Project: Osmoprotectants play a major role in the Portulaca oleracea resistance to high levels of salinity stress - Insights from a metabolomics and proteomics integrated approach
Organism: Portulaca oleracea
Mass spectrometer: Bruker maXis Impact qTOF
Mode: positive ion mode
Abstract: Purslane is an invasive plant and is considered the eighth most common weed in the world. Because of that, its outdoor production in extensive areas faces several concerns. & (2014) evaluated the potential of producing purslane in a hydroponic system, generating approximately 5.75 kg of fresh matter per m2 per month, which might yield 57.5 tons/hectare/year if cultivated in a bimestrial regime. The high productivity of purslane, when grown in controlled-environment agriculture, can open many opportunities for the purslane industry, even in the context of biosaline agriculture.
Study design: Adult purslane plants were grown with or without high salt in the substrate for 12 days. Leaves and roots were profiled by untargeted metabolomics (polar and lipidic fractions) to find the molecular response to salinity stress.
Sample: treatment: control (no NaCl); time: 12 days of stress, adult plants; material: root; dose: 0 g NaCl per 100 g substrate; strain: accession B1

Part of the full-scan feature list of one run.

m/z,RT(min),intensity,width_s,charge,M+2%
763.6,4.99,1.9e5,2,1,5
920.6,4.99,5.4e3,15,1,-
800.6,4.99,4.1e3,13,1,-
323.1,4.99,2.9e3,3,-,-
784.6,5.00,1.9e4,14,1,-
852.6,5.00,4.6e3,12,-,-
762.6,5.01,4.1e5,5,1,-
765.6,5.01,8.5e3,4,1,8
570.4,5.02,3.0e3,88,-,-
383.4,5.04,5.7e3,11,-,-
323.1,5.05,3.1e3,3,-,-
762.6,5.08,2.1e5,3,-,-
844.7,5.09,8.7e3,10,1,23
866.7,5.09,8.6e3,11,1,23
323.1,5.10,3.5e3,2,-,-
469.3,5.10,3.4e3,344,-,-
399.4,5.13,8.5e3,11,1,11
433.3,5.15,4.3e3,10,-,-
411.4,5.15,2.1e4,11,1,9
449.3,5.15,2.9e3,10,-,-
323.1,5.16,3.0e3,4,-,-
307.2,5.17,2.6e3,8,-,-
473.4,5.19,7.9e3,3,-,-
323.1,5.19,3.3e3,2,-,-
511.4,5.19,3.0e3,11,-,-
305.1,5.20,6.1e3,106,-,-
294.9,5.21,2.8e3,8,-,-
525.4,5.24,5.0e3,10,1,16
294.9,5.24,2.7e3,2,-,-
503.4,5.25,1.2e4,10,1,9
427.4,5.25,6.2e3,10,1,-
517.4,5.25,3.7e3,10,-,-
409.4,5.25,3.1e3,11,1,-
371.3,5.26,3.3e3,3,-,-
473.4,5.27,1.2e4,5,1,-
323.1,5.27,2.9e3,5,-,-
495.4,5.28,6.3e3,10,1,-
294.9,5.30,2.7e3,3,-,-
338.3,5.33,2.8e3,3,-,-
294.9,5.34,2.8e3,3,-,-
